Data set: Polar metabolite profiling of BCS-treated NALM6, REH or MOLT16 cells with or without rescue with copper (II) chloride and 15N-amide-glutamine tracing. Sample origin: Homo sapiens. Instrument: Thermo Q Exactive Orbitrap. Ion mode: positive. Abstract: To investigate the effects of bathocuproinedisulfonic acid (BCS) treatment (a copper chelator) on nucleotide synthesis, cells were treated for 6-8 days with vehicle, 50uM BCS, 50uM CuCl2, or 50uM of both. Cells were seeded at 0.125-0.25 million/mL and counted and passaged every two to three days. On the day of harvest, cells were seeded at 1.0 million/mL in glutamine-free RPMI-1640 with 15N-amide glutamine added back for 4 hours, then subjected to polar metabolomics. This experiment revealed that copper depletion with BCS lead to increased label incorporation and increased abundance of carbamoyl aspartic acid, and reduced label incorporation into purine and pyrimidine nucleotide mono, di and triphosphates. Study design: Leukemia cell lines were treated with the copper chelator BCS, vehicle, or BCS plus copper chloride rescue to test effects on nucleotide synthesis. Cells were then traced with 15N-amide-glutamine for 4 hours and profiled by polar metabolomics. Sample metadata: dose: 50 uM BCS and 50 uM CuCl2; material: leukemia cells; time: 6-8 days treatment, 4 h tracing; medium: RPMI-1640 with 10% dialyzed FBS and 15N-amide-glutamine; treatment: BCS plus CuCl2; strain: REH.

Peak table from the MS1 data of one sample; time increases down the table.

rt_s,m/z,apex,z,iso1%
115,401.205,2.1e5,-,-
115,392.253,2.1e5,-,-
115,488.358,1.9e5,-,-
115,387.192,1.9e5,-,-
115,313.320,1.9e5,-,-
115,275.112,1.8e5,-,-
115,78.503,1.7e5,-,-
115,293.195,1.7e5,-,-
115,692.518,1.6e5,-,-
115,449.348,1.5e5,-,-
115,473.264,1.5e5,-,-
116,221.117,3.4e5,-,-
116,209.117,3.2e5,-,-
116,648.626,3.1e5,1,52
116,432.237,3.1e5,-,-
116,269.174,2.7e5,-,-
116,253.216,2.0e5,-,-
116,737.577,2.0e5,-,-
116,291.252,1.9e5,-,-
116,77.038,1.7e5,-,-
116,249.184,1.6e5,-,-
116,78.286,1.2e5,-,-
118,701.552,7.0e5,1,40
118,415.210,4.0e5,-,-
118,205.159,2.9e5,-,-
118,193.123,2.6e5,-,-
118,288.252,2.3e5,-,-
118,501.115,2.2e5,-,-
118,251.200,2.1e5,-,-
118,277.200,2.0e5,-,-
118,207.174,1.8e5,-,-
118,306.124,1.6e5,-,-
118,272.185,1.5e5,-,-
118,277.179,1.4e5,-,-
119,105.033,7.2e5,-,-
119,485.358,2.9e5,-,-
119,192.139,2.8e5,-,-
119,255.158,2.4e5,-,-
119,269.138,2.2e5,-,-
119,213.149,1.9e5,-,-
119,973.732,1.8e5,-,-
119,247.226,1.5e5,-,-
119,159.065,1.4e5,-,-
121,378.986,3.4e5,-,-
121,361.183,3.0e5,-,-
121,549.979,2.4e5,-,-
121,181.123,2.2e5,-,-
121,544.341,2.1e5,-,-
121,91.054,1.8e5,-,-
121,237.185,1.8e5,-,-
121,487.099,1.8e5,-,-
121,209.060,1.7e5,-,-
121,137.096,1.4e5,-,-
122,522.356,5.4e5,1,45
122,209.154,4.1e5,-,-
122,193.159,3.2e5,-,-
122,217.107,2.7e5,-,-
122,211.169,2.7e5,-,-
122,272.221,2.6e5,-,-
122,195.138,2.3e5,-,-
122,265.179,2.3e5,-,-
122,362.758,1.8e5,-,-
122,241.179,1.7e5,-,-
122,225.148,1.6e5,-,-
122,295.210,1.6e5,-,-
122,235.169,1.5e5,-,-
123,365.094,8.4e5,1,27
123,309.226,3.4e5,-,-
123,352.131,2.2e5,-,-
123,332.069,2.0e5,-,-
123,356.013,1.8e5,-,-
123,197.154,1.6e5,-,-
123,294.205,1.6e5,-,-
125,496.340,9.0e5,-,-
125,357.086,3.6e5,-,-
125,254.211,2.8e5,-,-
125,473.083,2.6e5,-,-
125,167.107,2.2e5,-,-
125,175.148,1.8e5,-,-
125,258.205,1.7e5,-,-
125,101.060,1.3e5,-,-
126,251.185,8.8e5,-,-
126,214.180,4.4e5,-,-
126,163.133,3.3e5,-,-
126,318.053,2.9e5,-,-
126,139.075,1.8e5,-,-
126,564.357,1.5e5,-,-
126,191.143,1.4e5,-,-
126,240.195,1.4e5,-,-
126,815.690,1.4e5,-,-
128,229.199,4.3e5,-,-
128,476.306,2.6e5,-,-
128,250.062,2.1e5,-,-
128,133.079,1.9e5,-,-
128,520.333,1.8e5,-,-
129,198.186,9.6e5,-,-
129,180.175,5.2e5,-,-
129,358.367,3.3e5,-,-
129,211.097,3.1e5,-,-
129,266.172,2.7e5,-,-
129,227.164,2.4e5,-,-
129,200.165,1.8e5,-,-
131,302.242,6.2e5,-,-
131,309.125,5.5e5,-,-
131,432.279,3.4e5,-,-
131,163.148,3.3e5,-,-
131,289.247,3.2e5,-,-
131,181.159,3.1e5,-,-
131,410.325,2.7e5,-,-
131,237.169,2.6e5,-,-
131,502.244,1.8e5,-,-
131,312.114,1.7e5,-,-
131,135.117,1.4e5,-,-
132,380.035,9.4e5,1,17
132,350.059,4.7e5,-,-
132,811.680,1.9e5,-,-
132,357.277,1.7e5,-,-
132,247.088,1.6e5,-,-
134,178.123,6.8e5,-,-
134,343.294,5.5e5,-,-
134,216.196,4.8e5,-,-
134,388.253,4.1e5,-,-
134,123.081,3.0e5,-,-
134,350.069,2.1e5,-,-
134,236.047,1.8e5,-,-
134,163.112,1.7e5,-,-
134,151.097,1.5e5,-,-
134,164.144,1.5e5,-,-
134,413.021,1.3e5,-,-
135,193.144,5.3e5,-,-
135,193.061,2.9e5,-,-
137,230.175,9.3e5,-,-
137,208.170,3.4e5,-,-
137,184.170,2.2e5,-,-
137,211.133,1.7e5,-,-
138,344.226,6.9e5,-,-
138,157.136,6.3e5,-,-
138,213.160,2.0e5,-,-
138,260.185,1.9e5,-,-
138,252.097,1.5e5,-,-
138,173.133,1.4e5,-,-
139,249.134,5.5e5,-,-
139,283.174,5.1e5,-,-
139,155.107,1.7e5,-,-
139,516.009,1.6e5,-,-
141,300.200,7.1e5,-,-
141,427.094,2.8e5,-,-
141,620.361,2.5e5,-,-
141,400.242,2.2e5,-,-
142,222.032,5.7e5,-,-
144,445.051,7.4e5,-,-
144,555.042,5.1e5,-,-
144,178.098,4.8e5,-,-
144,196.097,3.4e5,-,-
144,365.007,3.3e5,-,-
144,347.083,2.7e5,-,-
144,180.102,2.6e5,-,-
144,216.123,2.3e5,-,-
144,183.102,2.3e5,-,-
144,164.082,1.9e5,-,-
145,432.084,9.2e5,1,21
145,198.149,8.5e5,-,-
145,256.175,7.1e5,-,-
145,529.049,5.7e5,-,-
145,219.057,4.6e5,-,-
145,447.096,3.3e5,-,-
145,367.004,2.9e5,-,-
145,242.175,2.5e5,-,-
145,802.624,2.4e5,-,-
145,302.195,2.1e5,-,-
145,174.149,2.0e5,-,-
145,506.086,1.9e5,-,-
147,462.966,7.6e5,-,-
147,147.055,7.5e5,-,-
147,370.045,7.3e5,-,-
147,150.079,7.2e5,-,-
147,393.158,6.2e5,-,-
147,485.111,6.2e5,-,-
147,870.990,6.1e5,-,-
147,280.092,6.0e5,-,-
147,398.046,5.7e5,-,-
147,309.107,5.1e5,-,-
147,437.075,5.0e5,-,-
147,330.053,4.9e5,-,-
147,814.682,4.5e5,-,-
147,283.072,3.7e5,-,-
147,237.098,3.7e5,-,-
147,403.123,3.6e5,-,-
147,435.150,3.3e5,-,-
147,341.169,3.3e5,-,-
147,159.055,3.2e5,-,-
147,258.169,3.1e5,-,-
147,972.729,2.9e5,-,-
147,364.059,2.8e5,-,-
147,405.139,2.8e5,-,-
147,497.343,2.7e5,-,-
147,528.180,2.7e5,-,-
147,557.039,2.6e5,-,-
147,410.118,2.5e5,-,-
147,131.060,2.4e5,-,-
147,224.029,2.1e5,-,-
147,448.232,1.7e5,-,-
147,294.115,1.6e5,-,-
148,135.055,6.9e5,-,-
148,404.074,6.2e5,-,-
148,378.074,4.2e5,-,-
148,167.072,3.9e5,-,-
148,212.149,3.8e5,-,-
148,261.086,3.6e5,-,-
148,119.060,3.3e5,-,-
148,248.102,2.9e5,-,-
148,221.170,2.8e5,-,-
148,90.066,2.5e5,-,-
148,535.023,2.4e5,-,-
148,300.288,2.2e5,-,-
148,107.060,2.2e5,-,-
148,355.171,2.2e5,-,-
148,151.050,1.4e5,-,-
150,81.394,3.0e5,-,-
150,87.511,2.6e5,-,-
150,170.097,1.9e5,-,-
151,413.125,8.0e5,-,-
151,226.082,1.8e5,-,-
153,241.081,8.8e5,-,-
153,193.078,5.2e5,-,-
153,341.140,5.0e5,-,-
153,271.054,3.8e5,-,-
153,249.086,3.6e5,-,-
153,300.070,3.3e5,-,-
154,440.116,3.6e5,-,-
154,559.037,1.9e5,-,-
154,206.092,1.6e5,-,-
154,311.086,1.6e5,-,-
155,543.066,9.2e5,1,30
155,168.079,8.2e5,-,-
155,431.035,7.4e5,-,-
155,415.200,4.5e5,-,-
155,521.043,3.9e5,-,-
155,208.108,3.0e5,-,-
155,208.016,2.9e5,-,-
155,194.081,2.7e5,-,-
155,412.128,2.4e5,-,-
155,213.099,2.3e5,-,-
155,81.394,2.0e5,-,-
155,799.597,1.5e5,-,-
155,148.087,1.5e5,-,-
157,167.087,6.1e5,-,-
157,781.118,3.7e5,-,-
157,394.069,2.4e5,-,-
157,236.103,1.7e5,-,-
158,221.092,2.7e5,-,-
158,87.511,1.9e5,-,-
158,163.148,1.5e5,-,-
158,183.102,1.4e5,-,-
160,337.102,3.5e5,-,-
161,583.002,6.6e5,1,41
161,295.091,5.1e5,-,-
161,168.123,4.4e5,-,-
161,628.025,3.3e5,-,-
161,151.050,2.2e5,-,-
161,89.060,1.7e5,-,-
161,84.285,1.6e5,-,-
161,284.294,1.6e5,-,-
161,386.976,1.4e5,-,-
163,95.060,5.6e5,-,-
163,791.620,1.9e5,-,-
164,239.084,6.9e5,-,-
164,715.961,3.4e5,1,73
164,298.095,2.5e5,-,-
164,167.139,2.3e5,-,-
164,425.074,2.1e5,-,-
164,450.095,1.8e5,-,-
164,213.160,1.7e5,-,-
166,239.078,7.4e5,-,-
166,225.087,7.0e5,-,-
166,84.620,3.4e5,-,-
166,838.552,1.5e5,-,-
167,347.079,8.9e5,-,-
167,103.955,6.2e5,-,-
167,388.056,4.1e5,-,-
167,300.089,2.4e5,-,-
167,167.092,2.2e5,-,-
167,432.038,2.0e5,-,-
167,136.039,1.9e5,-,-
167,506.086,1.9e5,-,-
167,137.067,1.7e5,-,-
167,147.984,1.7e5,-,-
169,712.960,8.6e5,1,31
169,111.055,6.1e5,-,-
169,250.118,5.4e5,-,-
169,283.091,4.4e5,-,-
169,585.001,3.9e5,-,-
169,280.100,3.5e5,-,-
169,105.954,2.8e5,-,-
169,308.123,1.9e5,-,-
169,123.092,1.7e5,-,-
169,343.076,1.7e5,-,-
169,194.886,1.6e5,-,-
170,377.094,6.7e5,-,-
170,239.085,6.5e5,-,-
170,220.071,6.3e5,-,-
170,324.089,5.9e5,-,-
170,299.086,5.3e5,-,-
170,138.091,3.9e5,-,-
170,206.066,3.8e5,-,-
170,355.004,2.4e5,-,-
170,322.846,2.3e5,-,-
170,162.009,2.1e5,-,-
170,260.063,1.6e5,-,-
172,278.112,4.4e5,-,-
172,803.890,4.2e5,-,-
172,221.056,3.5e5,-,-
172,801.892,3.3e5,-,-
172,478.091,3.1e5,-,-
172,805.889,3.1e5,-,-
172,324.844,2.6e5,-,-
172,152.082,2.3e5,-,-
172,461.009,2.1e5,-,-
172,208.154,1.8e5,-,-
172,211.046,1.7e5,-,-
172,192.069,1.3e5,-,-
173,237.911,5.9e5,-,-
173,118.050,3.9e5,-,-
173,283.029,3.5e5,-,-
173,278.074,3.3e5,-,-
173,171.048,1.6e5,-,-
173,250.941,1.6e5,-,-
174,322.102,2.7e5,-,-
174,418.023,2.6e5,-,-
174,128.051,2.5e5,-,-
174,190.061,2.5e5,-,-
174,237.087,1.7e5,-,-
174,198.076,1.4e5,-,-
176,211.071,3.4e5,-,-
176,267.097,3.0e5,-,-
176,191.101,2.7e5,-,-
176,371.107,2.4e5,-,-
176,192.888,2.2e5,-,-
176,387.169,2.0e5,-,-
176,475.073,1.7e5,-,-
176,190.107,1.7e5,-,-
177,358.069,3.7e5,-,-
177,124.039,3.2e5,-,-
177,378.998,3.0e5,-,-
177,268.128,2.9e5,-,-
177,576.088,2.7e5,-,-
177,134.081,2.0e5,-,-
177,352.058,2.0e5,-,-
177,269.045,1.8e5,-,-
179,355.062,3.9e5,-,-
179,324.016,2.1e5,-,-
179,296.122,2.1e5,-,-
179,281.139,1.7e5,-,-
179,352.112,1.3e5,-,-
179,128.144,1.1e5,-,-
180,269.076,4.7e5,-,-
180,524.099,4.2e5,-,-
180,114.055,4.2e5,-,-
180,194.045,3.6e5,-,-
180,307.037,2.4e5,-,-
180,212.103,2.3e5,-,-
180,289.054,1.6e5,-,-
180,96.044,1.3e5,-,-
182,271.091,9.5e5,-,-
182,167.094,2.9e5,-,-
182,162.103,2.8e5,-,-
182,280.128,2.0e5,-,-
182,194.093,1.7e5,-,-
182,82.955,1.6e5,-,-
182,289.102,1.4e5,-,-
183,185.045,3.7e5,-,-
183,170.118,3.5e5,-,-
183,253.081,2.7e5,-,-
183,166.090,2.3e5,-,-
183,142.123,1.7e5,-,-
183,209.092,1.6e5,-,-
183,228.098,1.4e5,-,-
183,283.174,1.4e5,-,-
185,141.066,7.3e5,-,-
185,130.050,3.9e5,-,-
185,184.084,2.7e5,-,-
185,264.107,1.7e5,-,-
185,332.330,1.7e5,-,-
185,199.072,1.4e5,-,-
185,525.101,1.3e5,-,-
185,664.455,1.2e5,-,-
186,396.084,6.7e5,-,-
186,297.107,6.4e5,-,-
186,130.086,3.1e5,-,-
186,132.066,2.7e5,-,-
186,698.977,2.1e5,-,-
186,324.063,2.1e5,-,-
186,140.082,1.9e5,-,-
186,239.102,1.8e5,-,-
186,224.103,1.7e5,-,-
186,168.011,1.4e5,-,-
186,309.226,1.4e5,-,-
186,298.138,1.1e5,-,-
188,418.069,2.0e5,-,-
188,294.107,1.7e5,-,-
